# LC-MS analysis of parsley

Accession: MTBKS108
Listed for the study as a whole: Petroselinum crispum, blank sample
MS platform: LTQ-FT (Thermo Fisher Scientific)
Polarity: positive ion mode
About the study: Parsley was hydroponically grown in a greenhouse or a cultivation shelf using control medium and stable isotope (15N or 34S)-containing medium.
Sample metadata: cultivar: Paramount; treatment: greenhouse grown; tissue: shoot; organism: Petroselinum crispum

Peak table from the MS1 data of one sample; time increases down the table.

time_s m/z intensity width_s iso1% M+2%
2016 386.2016 1.2e5 18 18 -
2016 481.1922 9.1e4 26 25 -
2016 438.1969 8.0e4 22 18 -
2016 875.8896 6.5e4 12 90 -
2016 344.1913 5.2e4 26 12 -
2016 542.2432 3.2e4 26 - -
2016 544.2586 2.2e4 36 - -
2016 400.1803 2.2e4 26 - -
2016 312.1645 2.1e4 18 - -
2016 403.1580 1.7e4 23 - -
2016 284.1341 1.7e4 15 - -
2016 365.1205 1.6e4 22 - -
2016 383.1513 1.4e4 32 - -
2016 241.1070 1.3e4 22 - -
2018 503.1865 6.9e4 18 - -
2018 372.1111 3.2e4 18 - -
2018 372.2222 2.9e4 22 - -
2018 382.2061 2.0e4 44 - -
2018 405.1753 1.8e4 33 - -
2018 368.1538 1.4e4 28 - -
2018 338.1795 1.4e4 25 - -
2018 349.1478 1.1e4 28 - -
2021 786.1631 2.3e4 40 - -
2021 406.1343 9.9e3 18 - -
2025 396.1857 5.8e4 22 - -
2025 664.3008 4.6e4 19 - -
2025 379.1602 3.7e4 19 - -
2025 647.2757 3.1e4 19 - -
2025 313.1643 1.4e4 22 - -
2025 186.0760 9.9e3 19 - -
2029 366.2120 1.9e5 22 18 -
2029 490.2840 9.0e4 35 - -
2029 566.3010 5.4e4 20 - -
2029 457.2282 3.9e4 20 - -
2029 506.1864 3.3e4 29 - -
2029 331.1747 3.2e4 17 - -
2029 168.1019 1.9e4 20 - -
2029 476.1756 1.7e4 32 - -
2029 349.4881 1.6e4 13 - -
2032 467.2092 6.0e4 29 - -
2032 568.2973 3.2e4 17 - -
2032 408.1860 1.7e4 20 - -
2032 551.2673 1.7e4 13 - -
2032 385.1843 1.7e4 13 - -
2032 524.2310 1.7e4 18 - -
2035 511.2358 1.6e5 21 27 -
2035 445.2278 6.3e4 25 - -
2035 327.2013 6.0e4 18 - -
2035 483.2433 5.9e4 18 - -
2035 668.2797 3.7e4 18 - -
2035 283.1751 2.3e4 18 - -
2035 514.2467 1.5e4 21 - -
2038 483.1825 8.7e4 29 - -
2038 615.2319 1.2e4 19 - -
2043 882.3603 2.1e5 19 40 -
2043 433.1698 8.7e4 30 23 -
2043 774.3756 7.5e4 19 33 -
2043 380.1913 5.3e4 44 - -
2043 471.1250 5.0e4 22 - -
2043 601.2517 2.9e4 16 - -
2043 492.2067 2.3e4 30 - -
2046 348.2012 3.5e4 21 - -
2046 301.1279 2.8e4 26 - -
2046 398.1480 2.0e4 25 - -
2051 318.1545 1.7e5 24 12 -
2051 360.1527 1.0e4 20 - -
2055 505.2177 1.4e5 17 - -
2055 634.2727 9.5e4 24 - -
2055 292.1577 7.1e4 17 - -
2055 672.2301 3.1e4 17 - -
2055 540.2280 2.5e4 16 - -
2055 309.1365 2.3e4 25 - -
2055 423.1851 1.5e4 20 - -
2059 553.2755 5.8e4 20 - -
2059 551.2609 4.4e4 20 - -
2059 520.2604 3.2e4 25 - -
2059 449.1077 3.2e4 20 - -
2059 368.1916 2.6e4 20 - -
2063 773.2132 1.2e5 16 - -
2063 567.2558 1.1e5 20 - -
2063 623.2086 7.2e4 16 - -
2067 687.3348 1.7e5 25 - -
2067 585.2649 1.7e5 17 - -
2067 368.2277 3.5e4 17 - -
2067 594.2926 1.2e4 21 - -
2071 398.2017 1.3e5 20 - -
2071 580.3179 1.1e5 16 - -
2071 295.1017 3.0e4 21 - -
2071 207.1592 1.2e4 38 - -
2076 415.1598 2.1e5 24 26 -
2076 433.1705 9.8e4 24 - -
2076 500.2691 7.0e4 21 - -
2076 406.1337 5.9e4 21 - -
2076 489.1358 5.4e4 21 - -
2076 450.1608 5.0e4 24 - -
2076 397.1490 4.4e4 17 - -
2076 402.1418 3.3e4 28 - -
2076 249.0604 2.7e4 21 - -
2076 432.1514 1.9e4 30 - -
2079 529.2486 1.3e5 21 34 -
